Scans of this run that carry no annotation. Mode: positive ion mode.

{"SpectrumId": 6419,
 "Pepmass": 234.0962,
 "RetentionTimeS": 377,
 "mz_array": [45.0399, 55.0594, 58.0702, 59.0779, 83.0527, 89.0615, 99.0490, 101.0661, 109.0661, 111.0490, 118.0890, 127.0820, 129.0540, 155.0752, 157.0291, 173.0833, 174.1257, 234.0999],
 "intensity_array": [42, 42, 42, 64, 106, 42, 64, 42, 42, 189, 999, 42, 42, 180, 42, 106, 42, 106]}

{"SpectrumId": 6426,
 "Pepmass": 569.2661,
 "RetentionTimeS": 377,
 "mz_array": [70.0666, 155.0822, 212.1051, 226.1129, 227.1029, 244.1299, 269.1262, 284.1229, 301.1480, 326.1447, 423.1959, 438.2000, 455.2178, 477.2115, 534.2202, 551.2499, 552.2303, 569.2607],
 "intensity_array": [62, 21, 16, 23, 26, 370, 19, 34, 106, 190, 38, 44, 341, 16, 89, 51, 202, 999]}

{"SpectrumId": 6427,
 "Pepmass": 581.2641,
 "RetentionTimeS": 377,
 "mz_array": [70.0677, 187.1114, 205.1172, 221.0928, 227.1050, 244.1299, 301.1480, 326.1472, 355.1479, 373.1535, 391.1596, 438.2000, 455.2148, 534.2300, 551.2499, 552.2104, 569.2741, 581.2662],
 "intensity_array": [55, 92, 92, 55, 55, 223, 74, 92, 151, 632, 153, 55, 218, 92, 74, 195, 999, 227]}

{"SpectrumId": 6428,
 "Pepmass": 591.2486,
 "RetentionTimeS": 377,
 "mz_array": [574.2270],
 "intensity_array": [999]}

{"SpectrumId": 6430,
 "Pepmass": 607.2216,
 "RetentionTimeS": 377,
 "mz_array": [590.1971, 596.2484, 605.3624, 607.2135],
 "intensity_array": [6, 8, 6, 999]}

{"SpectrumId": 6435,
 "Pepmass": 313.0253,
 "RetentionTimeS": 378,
 "mz_array": [41.0417, 69.0329, 70.0677, 81.0707, 82.0683, 83.0514, 84.0869, 85.0315, 97.0315, 101.0604, 110.0737, 111.0445, 129.0572, 130.0937, 132.0953, 166.0550, 202.0615, 290.1616],
 "intensity_array": [41, 62, 41, 41, 41, 41, 41, 62, 999, 62, 41, 62, 41, 41, 41, 41, 82, 62]}

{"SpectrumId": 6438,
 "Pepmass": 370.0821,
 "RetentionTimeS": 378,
 "mz_array": [69.0364, 75.0478, 85.0341, 97.0301, 98.0975, 100.0754, 103.0251, 115.0411, 127.0314, 128.0391, 130.0841, 136.0672, 138.0661, 146.9834, 241.0831, 250.0942, 353.0509, 370.0789],
 "intensity_array": [110, 73, 73, 328, 73, 73, 110, 73, 73, 73, 73, 183, 73, 110, 110, 382, 110, 999]}

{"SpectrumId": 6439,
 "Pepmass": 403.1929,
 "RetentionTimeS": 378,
 "mz_array": [101.0703, 114.0919, 126.0560, 129.0732, 130.0553, 147.0771, 186.0768, 196.1310, 202.0675, 211.1218, 214.1443, 227.1071, 239.0408, 240.0979, 256.0563, 306.1433, 370.0708, 403.1905],
 "intensity_array": [135, 135, 135, 135, 135, 202, 135, 135, 135, 135, 135, 135, 135, 135, 135, 202, 337, 999]}

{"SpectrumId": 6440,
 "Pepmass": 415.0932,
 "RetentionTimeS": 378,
 "mz_array": [160.9984, 369.0847, 397.1159, 415.0916],
 "intensity_array": [5, 29, 13, 999]}

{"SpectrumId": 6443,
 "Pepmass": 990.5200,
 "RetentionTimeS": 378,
 "mz_array": [192.0160, 212.1031, 223.1033, 516.2310, 517.1860, 532.5715, 534.0968, 534.2170, 663.2848, 666.3174, 789.2728, 818.3236, 843.2410, 917.1390, 972.2590, 972.5089, 973.4425, 987.4481],
 "intensity_array": [65, 56, 56, 65, 65, 65, 65, 999, 65, 65, 65, 130, 65, 65, 65, 65, 65, 130]}

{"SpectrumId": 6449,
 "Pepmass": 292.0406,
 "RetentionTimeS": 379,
 "mz_array": [82.0657, 84.0482, 85.0302, 100.0782, 102.0574, 110.0620, 111.0430, 127.0361, 128.0725, 130.0489, 145.0984, 148.0621, 202.0615],
 "intensity_array": [35, 271, 26, 304, 143, 35, 139, 435, 999, 301, 77, 231, 26]}

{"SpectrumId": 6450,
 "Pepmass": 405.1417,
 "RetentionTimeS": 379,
 "mz_array": [128.0725, 185.0374, 202.0635],
 "intensity_array": [61, 24, 999]}

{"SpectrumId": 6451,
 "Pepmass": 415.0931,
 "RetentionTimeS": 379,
 "mz_array": [202.0615, 369.0874, 415.0916],
 "intensity_array": [10, 45, 999]}

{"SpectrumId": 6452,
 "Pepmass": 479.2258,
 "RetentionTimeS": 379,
 "mz_array": [86.0987, 114.1070, 156.1130, 200.0967, 227.1876, 244.2112, 300.2050, 303.1045, 307.1203, 369.0928, 373.2377, 392.1831, 415.0916, 435.2340, 461.2099, 462.2094],
 "intensity_array": [80, 146, 36, 27, 46, 859, 86, 46, 27, 27, 27, 99, 999, 27, 133, 46]}

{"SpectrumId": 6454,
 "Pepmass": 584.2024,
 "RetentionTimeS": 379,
 "mz_array": [89.0615, 177.1109, 188.0950, 231.0418, 284.1655, 293.1013, 325.0949, 366.1317, 379.1084, 383.1220, 391.1041, 436.1375, 437.1535, 454.1451, 525.1259, 538.1738, 566.1804, 584.1937],
 "intensity_array": [51, 51, 77, 51, 51, 77, 999, 51, 102, 51, 51, 77, 102, 410, 102, 332, 194, 596]}

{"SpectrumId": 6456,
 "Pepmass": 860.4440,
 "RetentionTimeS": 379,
 "mz_array": [136.0672, 348.0624, 359.1314, 431.1394, 439.1066, 466.1908, 514.2055, 515.2576, 627.2632, 628.2913, 634.2087, 712.9905, 713.2269, 723.3655, 786.1531, 786.4171, 843.4044, 857.7280],
 "intensity_array": [34, 999, 34, 34, 371, 34, 34, 34, 34, 67, 34, 34, 34, 34, 168, 67, 67, 67]}

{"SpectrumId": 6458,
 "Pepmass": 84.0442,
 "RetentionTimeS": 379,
 "mz_array": [41.0426, 42.0380, 43.0572, 44.0178, 53.0070, 54.0123, 55.0229, 55.8904, 56.0544, 57.0382, 59.0585, 66.0386, 67.0209, 68.0522],
 "intensity_array": [593, 999, 101, 76, 25, 22, 50, 22, 966, 22, 22, 101, 22, 22]}

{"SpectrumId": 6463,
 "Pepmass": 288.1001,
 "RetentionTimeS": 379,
 "mz_array": [55.0584, 59.0650, 60.0845, 69.0388, 71.0498, 81.0745, 84.0443, 85.0302, 98.1016, 127.0329, 128.0454, 130.0873, 141.0509, 156.0550, 158.0750, 185.0373, 202.0654, 270.0930],
 "intensity_array": [43, 43, 43, 43, 64, 43, 106, 43, 64, 106, 106, 64, 290, 131, 64, 326, 999, 85]}

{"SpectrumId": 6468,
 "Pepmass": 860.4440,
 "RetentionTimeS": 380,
 "mz_array": [136.0655, 347.8631, 348.0702, 380.1351, 398.2143, 428.0519, 439.0947, 449.1636, 497.2484, 628.2947, 644.2026, 659.2699, 713.3656, 741.4026, 786.1647, 786.4091, 842.4005, 860.4338],
 "intensity_array": [16, 8, 290, 8, 8, 8, 84, 8, 8, 8, 8, 8, 8, 16, 64, 16, 16, 999]}

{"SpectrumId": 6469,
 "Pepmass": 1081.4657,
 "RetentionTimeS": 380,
 "mz_array": [860.4338],
 "intensity_array": [999]}

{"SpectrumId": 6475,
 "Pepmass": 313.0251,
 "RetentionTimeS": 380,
 "mz_array": [55.0573, 83.0527, 84.0830, 85.0872, 97.0301, 100.0472, 101.0661, 110.0723, 111.0578, 123.0901, 124.0352, 127.0377, 128.0422, 140.0346, 141.0425, 170.1544, 223.1411, 237.0137],
 "intensity_array": [85, 85, 85, 57, 999, 57, 85, 57, 57, 57, 57, 57, 57, 57, 57, 57, 85, 85]}

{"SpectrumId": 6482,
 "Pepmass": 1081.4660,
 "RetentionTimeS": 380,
 "mz_array": [341.0171],
 "intensity_array": [999]}

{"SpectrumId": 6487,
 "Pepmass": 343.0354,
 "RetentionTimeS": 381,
 "mz_array": [41.0417, 97.0314, 114.0919, 122.9810, 194.9989, 237.0071, 343.0363],
 "intensity_array": [26, 999, 59, 26, 71, 114, 51]}

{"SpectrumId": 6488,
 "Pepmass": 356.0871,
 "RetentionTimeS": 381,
 "mz_array": [85.0275, 97.0286, 111.0459, 112.0924, 114.0964, 127.0360, 149.0159, 173.0462, 190.0581, 198.1493, 207.0234, 224.0403, 263.0152, 311.0656, 338.1478, 339.1175, 343.0311, 356.0884],
 "intensity_array": [144, 215, 144, 144, 287, 144, 287, 144, 450, 144, 215, 996, 144, 144, 144, 144, 144, 999]}

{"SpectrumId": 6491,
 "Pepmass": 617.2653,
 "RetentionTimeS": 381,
 "mz_array": [86.1038, 174.0793, 184.0598, 185.0984, 259.1257, 343.1144, 357.1367, 360.0612, 383.2263, 389.1914, 407.1334, 410.1246, 424.2081, 427.1596, 428.2029, 573.3179, 599.2440, 617.2584],
 "intensity_array": [23, 23, 23, 23, 23, 23, 45, 45, 23, 45, 23, 23, 23, 23, 23, 45, 45, 999]}

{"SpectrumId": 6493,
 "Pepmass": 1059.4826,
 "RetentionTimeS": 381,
 "mz_array": [355.0921, 433.1899, 437.2061, 438.2086, 455.2116, 526.2694, 534.2264, 605.1477, 605.2653, 648.3250, 680.3301, 737.3406, 759.3287, 816.3345, 891.4253, 1037.6102, 1041.4568, 1042.4321],
 "intensity_array": [35, 70, 35, 35, 999, 35, 35, 35, 141, 219, 141, 35, 35, 105, 176, 35, 141, 141]}

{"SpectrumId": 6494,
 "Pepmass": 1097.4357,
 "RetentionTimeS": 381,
 "mz_array": [438.1792, 455.2146, 605.2756, 680.3228, 752.2010, 816.3666, 832.6805, 839.2219, 891.4253, 951.3660, 967.6631, 1041.4478, 1059.2001, 1059.4791, 1059.5797, 1059.7902, 1059.9182, 1090.8296],
 "intensity_array": [82, 500, 82, 245, 82, 82, 82, 82, 82, 82, 82, 163, 82, 999, 82, 82, 82, 82]}

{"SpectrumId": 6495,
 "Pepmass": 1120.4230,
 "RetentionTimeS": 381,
 "mz_array": [839.3725, 1040.3279, 1059.1178, 1059.2642, 1059.4333, 1059.6027, 1096.5551, 1097.0437, 1097.4115, 1097.6163, 1103.2896, 1116.9283, 1120.4111],
 "intensity_array": [22, 22, 22, 22, 22, 22, 44, 22, 999, 44, 22, 22, 794]}

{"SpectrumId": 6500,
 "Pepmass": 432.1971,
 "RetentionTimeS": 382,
 "mz_array": [72.0829, 127.0392, 135.0298, 157.0466, 158.0432, 203.0894, 218.0920, 243.1691, 249.1239, 269.1284, 312.1571, 315.1486, 338.1736, 340.1353, 357.1632, 373.1534, 388.1857, 414.1442],
 "intensity_array": [500, 500, 500, 500, 250, 500, 999, 500, 500, 500, 749, 749, 500, 999, 500, 500, 500, 749]}

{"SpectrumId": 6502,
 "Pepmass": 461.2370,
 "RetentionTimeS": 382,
 "mz_array": [43.0581, 85.0288, 99.1189, 121.0685, 127.0360, 129.0427, 130.0969, 142.0858, 147.1162, 156.0620, 167.0742, 185.0851, 188.0217, 329.0645, 402.2005, 413.1439, 449.2260, 461.2338],
 "intensity_array": [32, 32, 63, 32, 32, 32, 32, 32, 63, 32, 32, 32, 32, 63, 63, 63, 63, 999]}

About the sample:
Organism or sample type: Haliotis discus hannai
MS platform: ABI Sciex 5600 TripleTOF
Treatment: 31 °C acute heat for 3 hours
Acclimation: 30 °C for 62 days
Method: positive ion mode, HILIC
Material: hepatopancreas
This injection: chromatography: HILIC; Acquity UPLC BEH Amide (100 x 2.1mm, 1.7µm); heat exposure: group H exposure to 31°C for 3hours
Title: Metabolomics Adaptation of Juvenile Pacific Abalone Haliotis discus hannai to Heat Stress
